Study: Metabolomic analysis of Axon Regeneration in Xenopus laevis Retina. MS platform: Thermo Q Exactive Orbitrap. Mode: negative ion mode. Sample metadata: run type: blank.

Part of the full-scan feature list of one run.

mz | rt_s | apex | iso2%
148.949 | 542 | 4.0e3 | -
126.880 | 542 | 4.0e3 | -
187.860 | 542 | 3.1e3 | -
179.902 | 542 | 2.5e3 | -
189.857 | 542 | 2.2e3 | -
194.915 | 542 | 2.1e3 | -
136.909 | 542 | 2.0e3 | -
164.926 | 542 | 1.9e3 | -
80.974 | 544 | 2.0e4 | -
170.870 | 544 | 2.0e4 | -
105.018 | 544 | 1.9e4 | -
204.943 | 544 | 8.0e3 | -
82.971 | 544 | 7.8e3 | -
102.956 | 544 | 7.4e3 | -
172.993 | 544 | 6.2e3 | -
210.061 | 544 | 5.1e3 | -
146.938 | 544 | 4.7e3 | -
184.886 | 544 | 3.8e3 | -
113.988 | 544 | 3.3e3 | -
218.093 | 544 | 3.0e3 | -
182.896 | 544 | 3.0e3 | -
174.864 | 544 | 2.7e3 | -
203.947 | 544 | 2.3e3 | -
326.903 | 544 | 2.2e3 | -
242.943 | 544 | 2.0e3 | -
162.981 | 544 | 1.9e3 | -
244.985 | 544 | 1.4e3 | -
105.959 | 544 | 1.4e3 | -
294.953 | 544 | 1.4e3 | -
200.119 | 544 | 6.6e2 | -
789.436 | 544 | 6.0e2 | -
126.935 | 544 | 4.8e2 | -
635.650 | 544 | 4.7e2 | -
992.477 | 549 | 4.6e2 | -
214.134 | 550 | 6.5e2 | -
87.721 | 550 | 5.4e2 | -
211.065 | 550 | 5.3e2 | -
304.909 | 550 | 4.5e2 | -
92.006 | 552 | 6.8e3 | -
92.927 | 552 | 2.1e3 | -
175.968 | 552 | 4.6e2 | -
128.932 | 552 | 4.2e2 | -
362.970 | 552 | 3.8e2 | -
134.864 | 553 | 1.4e4 | -
190.928 | 553 | 1.3e4 | -
170.870 | 553 | 1.1e4 | -
189.931 | 553 | 3.8e3 | -
248.887 | 553 | 1.7e3 | -
218.934 | 553 | 6.7e2 | -
249.964 | 553 | 5.2e2 | -
520.910 | 553 | 4.4e2 | -
172.867 | 555 | 7.0e3 | -
136.862 | 555 | 5.9e3 | -
172.993 | 555 | 5.8e3 | -
226.966 | 555 | 4.3e3 | -
421.227 | 555 | 2.3e3 | -
218.959 | 555 | 7.9e2 | -
534.926 | 555 | 4.3e2 | -
156.995 | 555 | 3.2e2 | -
132.867 | 561 | 1.6e4 | -
134.864 | 561 | 1.1e4 | -
264.934 | 561 | 1.5e3 | -
87.713 | 561 | 5.3e2 | -
180.972 | 563 | 1.6e4 | -
190.928 | 563 | 9.6e3 | -
119.034 | 563 | 7.1e3 | -
226.966 | 563 | 3.7e3 | -
189.931 | 563 | 3.1e3 | -
789.429 | 563 | 7.2e2 | -
141.016 | 563 | 6.9e2 | -
441.348 | 563 | 3.1e2 | -
80.973 | 564 | 2.1e4 | -
82.953 | 564 | 3.7e3 | -
93.007 | 564 | 2.5e3 | -
789.410 | 564 | 9.1e2 | -
87.713 | 564 | 7.3e2 | -
160.841 | 568 | 1.9e4 | -
87.711 | 569 | 7.9e2 | -
238.858 | 569 | 5.0e2 | -
190.928 | 571 | 1.5e4 | -
132.867 | 572 | 2.0e4 | -
256.049 | 572 | 7.1e2 | -
789.458 | 574 | 8.7e2 | -
208.064 | 577 | 1.5e4 | -
204.944 | 577 | 1.4e4 | -
172.867 | 577 | 1.4e4 | -
127.000 | 577 | 1.4e4 | -
248.960 | 577 | 1.4e4 | -
180.899 | 577 | 1.3e4 | -
102.956 | 577 | 1.1e4 | -
158.846 | 577 | 1.1e4 | -
172.993 | 577 | 1.1e4 | -
258.916 | 577 | 7.9e3 | -
128.958 | 577 | 7.5e3 | -
189.931 | 577 | 7.1e3 | -
226.966 | 577 | 6.6e3 | 15
170.943 | 577 | 6.1e3 | -
166.832 | 577 | 5.9e3 | -
184.886 | 577 | 5.8e3 | -
129.975 | 577 | 5.6e3 | -
